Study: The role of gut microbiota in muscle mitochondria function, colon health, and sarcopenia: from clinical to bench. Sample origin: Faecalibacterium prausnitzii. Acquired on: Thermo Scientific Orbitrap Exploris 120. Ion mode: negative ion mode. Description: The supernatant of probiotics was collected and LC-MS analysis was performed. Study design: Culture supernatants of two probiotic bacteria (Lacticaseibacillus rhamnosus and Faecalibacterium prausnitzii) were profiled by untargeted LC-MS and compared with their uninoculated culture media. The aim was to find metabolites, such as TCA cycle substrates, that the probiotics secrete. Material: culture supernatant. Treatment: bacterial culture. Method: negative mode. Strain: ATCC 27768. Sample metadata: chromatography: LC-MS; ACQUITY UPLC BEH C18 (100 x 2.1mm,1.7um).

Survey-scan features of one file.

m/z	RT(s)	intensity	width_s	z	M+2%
296.1	31	2.2e5	7	-	-
317.1	31	2.5e6	4	-	-
182.8	31	1.5e6	3	-	-
304.1	31	1.4e6	3	-	-
299.2	31	1.2e6	7	-	-
246.0	31	7.8e5	5	-	-
208.1	32	1.5e6	5	-	-
249.0	32	1.0e6	7	-	-
235.1	32	5.6e5	3	-	-
386.2	32	3.4e5	3	-	-
133.1	33	1.4e6	3	-	-
95.0	33	8.7e5	8	-	-
366.0	33	5.2e5	3	-	-
149.0	33	2.0e5	4	-	-
347.2	33	1.7e6	3	-	-
307.1	33	1.7e6	4	-	-
197.1	33	1.0e6	3	-	-
222.1	33	7.4e5	5	-	-
368.1	33	6.0e5	3	-	-
290.2	33	5.8e5	3	-	-
270.1	33	3.9e5	5	-	-
353.2	33	3.8e5	3	-	-
84.0	33	3.5e5	3	-	-
215.2	33	3.2e5	8	-	-
381.1	33	2.7e5	5	-	-
399.3	33	1.8e5	4	-	-
313.2	34	2.0e6	5	1	-
263.1	34	1.2e6	4	-	-
209.1	34	1.1e6	5	-	-
292.1	34	8.1e5	4	-	-
253.1	34	5.7e5	4	-	-
105.0	34	4.9e5	4	-	-
241.1	34	3.2e5	3	-	-
433.1	34	2.5e5	4	-	-
139.1	35	1.3e6	4	-	-
176.0	35	1.2e6	4	-	-
130.1	35	1.2e6	20	-	-
99.0	35	9.7e5	7	-	-
221.1	35	9.5e5	3	-	-
237.1	35	7.3e5	7	-	-
289.0	35	6.8e5	5	-	-
315.1	35	6.5e5	3	-	-
86.0	35	2.6e5	5	-	-
298.1	35	1.7e5	6	-	-
385.2	35	1.6e5	5	-	-
163.0	35	2.6e6	5	-	-
154.0	35	9.5e5	9	-	-
311.2	35	8.2e5	3	-	-
256.2	35	6.7e5	5	-	-
97.0	35	6.4e5	4	-	-
301.0	35	6.1e5	5	-	-
110.0	35	3.7e5	6	-	-
458.2	35	3.2e5	3	-	-
300.1	35	1.7e5	5	-	-
90.0	35	1.4e5	6	-	-
168.1	36	2.7e6	6	-	-
311.1	36	7.4e5	3	-	-
109.0	36	7.4e5	7	-	-
98.0	36	5.5e5	19	-	-
127.9	37	2.9e6	11	-	-
174.1	37	1.5e6	5	-	-
467.2	37	1.4e6	3	-	-
190.0	37	2.9e6	7	-	-
162.0	37	2.0e6	4	-	-
278.1	37	1.5e6	4	1	-
343.2	37	1.4e6	3	-	-
229.1	37	1.3e6	5	-	-
171.0	37	1.2e6	9	-	-
302.1	37	4.5e5	3	-	-
369.1	37	4.0e5	3	-	-
334.1	37	3.0e5	3	-	-
318.1	37	2.2e5	14	-	-
365.1	37	1.3e5	3	-	-
244.1	38	2.1e6	7	-	-
358.2	38	2.1e6	4	1	-
257.1	38	1.8e6	3	-	-
392.2	38	1.6e6	3	1	-
193.0	38	1.3e6	5	-	-
267.1	38	1.0e6	3	-	-
160.1	38	9.6e5	7	-	-
301.1	38	8.8e5	6	-	-
331.1	38	7.1e5	7	1	-
350.2	38	6.5e5	4	-	-
337.1	38	6.3e5	4	-	-
291.1	38	2.7e5	19	-	-
377.2	38	2.1e5	4	-	-
305.1	39	2.1e6	5	-	-
354.1	39	7.4e5	2	-	-
248.6	39	4.2e5	5	-	-
585.3	39	3.9e5	3	-	-
339.2	39	3.2e5	5	-	-
384.2	39	2.2e5	9	-	-
438.2	39	3.7e5	3	-	-
85.0	40	2.4e6	4	-	-
406.2	40	1.5e6	3	1	-
439.2	40	1.3e6	3	1	-
197.1	40	1.2e6	5	-	-
308.1	40	1.1e6	4	-	-
145.1	40	9.7e5	5	-	-
143.0	40	7.6e5	5	-	-
254.1	40	6.3e5	4	-	-
288.1	40	5.0e5	6	-	-
107.1	40	4.6e5	4	-	-
475.3	40	2.4e5	7	-	-
97.0	41	2.6e6	3	-	-
303.1	41	2.5e6	6	1	-
198.0	41	2.4e6	6	-	-
133.1	41	2.4e6	3	-	-
194.0	41	2.3e6	6	-	-
175.0	41	2.1e6	5	-	-
80.0	41	1.3e6	5	-	-
143.9	41	6.5e5	5	-	-
342.1	41	6.5e5	3	-	-
224.9	41	6.2e5	5	-	-
210.1	41	4.4e5	6	-	-
266.1	41	4.4e5	5	-	-
388.2	41	4.3e5	7	1	-
211.1	41	3.6e5	10	-	-
426.2	41	2.4e5	4	-	-
460.2	41	2.4e5	4	-	-
113.0	41	1.8e6	7	-	-
247.0	41	1.8e6	9	-	-
138.1	41	1.2e6	8	-	-
149.1	41	6.3e5	3	-	-
223.1	41	6.2e5	7	-	-
306.1	41	4.1e5	5	-	-
399.2	41	3.8e5	3	-	-
493.2	41	3.4e5	5	-	-
228.0	42	2.4e6	9	-	-
322.1	42	1.9e6	4	1	-
347.2	42	1.4e6	4	1	26
429.2	42	1.2e6	4	1	-
504.2	42	1.0e6	3	-	-
329.2	42	9.9e5	7	-	-
290.1	42	8.7e5	11	-	-
513.2	42	4.3e5	3	-	-
371.2	42	3.4e5	4	-	-
385.2	42	3.1e5	3	-	-
374.2	42	2.8e5	5	-	-
452.2	42	2.3e5	11	-	-
278.1	43	1.7e6	4	-	-
343.1	43	1.4e6	3	1	-
205.0	43	1.4e6	9	-	-
152.1	43	1.2e6	9	-	-
294.1	43	6.7e5	11	-	-
401.2	43	6.4e5	3	-	-
225.1	43	4.1e5	6	-	-
338.1	43	3.6e5	14	-	-
146.0	43	3.3e5	3	-	-
341.1	43	2.9e5	6	-	-
355.1	43	2.8e5	7	-	-
328.1	43	2.3e5	5	-	-
454.2	43	1.8e5	5	-	-
333.1	43	2.1e6	5	-	-
345.1	43	1.3e6	7	-	-
307.1	43	9.7e5	5	-	-
415.2	43	5.4e5	5	-	-
108.0	43	3.5e5	5	-	-
383.2	43	1.9e5	5	-	-
110.0	43	1.4e5	4	-	-
357.1	44	4.2e5	7	-	-
362.2	44	3.8e5	4	-	-
395.2	44	1.8e5	4	-	-
221.1	45	9.5e5	5	-	-
367.1	45	4.1e5	5	-	-
484.3	45	3.2e5	7	-	-
312.1	45	2.3e5	6	-	-
353.1	45	1.6e5	9	-	-
403.2	45	2.2e6	8	1	-
264.1	45	1.1e6	8	-	-
350.2	45	2.2e5	5	-	-
370.2	45	2.1e5	22	-	-
368.1	45	1.7e5	3	-	-
422.2	45	1.6e5	4	-	-
439.2	46	3.5e5	3	-	-
118.0	46	2.9e5	7	-	-
324.1	46	2.5e5	5	-	-
542.3	46	1.9e5	5	-	-
283.1	47	2.4e6	5	1	-
300.1	47	2.1e6	10	-	-
376.1	47	3.8e5	5	-	-
461.2	47	3.5e5	3	-	-
336.1	47	3.4e5	4	-	-
407.2	47	1.7e5	4	-	-
171.1	47	1.1e6	6	-	-
326.1	47	9.9e5	5	-	-
299.1	47	7.5e5	3	-	-
266.1	47	5.7e5	4	-	-
180.1	47	5.5e5	7	-	-
314.2	47	5.0e5	5	-	-
365.1	47	4.6e5	5	-	-
479.2	47	4.6e5	5	-	-
417.2	47	3.4e5	5	-	-
346.1	47	3.4e5	4	-	-
468.2	47	2.6e5	5	-	-
280.1	47	2.3e5	9	-	-
74.0	47	2.2e5	27	-	-
402.2	47	1.6e5	11	-	-
233.1	48	2.8e6	3	-	-
331.1	48	7.3e5	5	-	-
